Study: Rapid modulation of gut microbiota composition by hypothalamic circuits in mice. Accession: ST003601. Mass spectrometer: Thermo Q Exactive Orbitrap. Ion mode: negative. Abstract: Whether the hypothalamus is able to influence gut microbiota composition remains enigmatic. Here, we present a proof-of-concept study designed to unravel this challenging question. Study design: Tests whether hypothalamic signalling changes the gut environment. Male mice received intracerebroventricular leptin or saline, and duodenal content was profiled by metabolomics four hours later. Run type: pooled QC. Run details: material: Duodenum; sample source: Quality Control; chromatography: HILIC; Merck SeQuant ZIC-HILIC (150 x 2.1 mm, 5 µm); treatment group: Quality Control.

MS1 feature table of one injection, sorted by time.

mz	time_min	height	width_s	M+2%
243.0623	15.19	3.3e4	38	-
286.1882	15.24	8.3e4	35	-
194.0830	15.24	4.4e4	83	-
187.0985	15.24	4.3e4	48	-
121.0055	15.24	2.7e4	38	-
175.0258	15.30	1.4e5	77	-
133.0192	15.30	7.9e4	73	-
62.9853	15.30	4.6e4	54	-
115.0161	15.30	4.3e4	48	-
88.0412	15.30	4.2e4	38	-
317.1254	15.35	1.0e5	13	-
326.9034	15.35	4.8e4	48	-
146.9245	15.35	4.4e4	42	-
401.2913	15.35	3.3e4	45	-
163.0412	15.35	2.8e4	67	-
176.8442	15.35	2.8e4	29	-
229.0037	15.40	9.9e4	176	-
107.9951	15.40	7.9e4	93	-
139.0049	15.40	3.7e4	125	-
217.9923	15.46	6.3e4	119	-
129.0318	15.46	3.5e4	51	-
254.0153	15.51	6.3e4	67	-
135.9722	15.51	6.2e4	128	-
172.9423	15.51	3.2e4	45	-
194.9895	15.51	2.8e4	29	-
312.9292	15.51	2.6e4	29	-
90.9811	15.56	4.4e5	38	-
258.1819	15.56	3.1e5	16	-
91.0219	15.56	7.7e4	74	-
359.2303	15.56	6.4e4	38	-
188.9338	15.56	4.6e4	96	-
158.9921	15.56	4.6e4	51	-
124.0415	15.56	3.9e4	42	-
90.9851	15.62	6.0e4	48	-
140.0366	15.62	4.0e4	51	-
130.0885	15.67	3.2e5	13	-
157.9773	15.67	1.8e5	64	-
180.9739	15.67	1.5e5	54	-
88.0412	15.67	1.3e5	26	-
130.9585	15.67	1.1e5	42	-
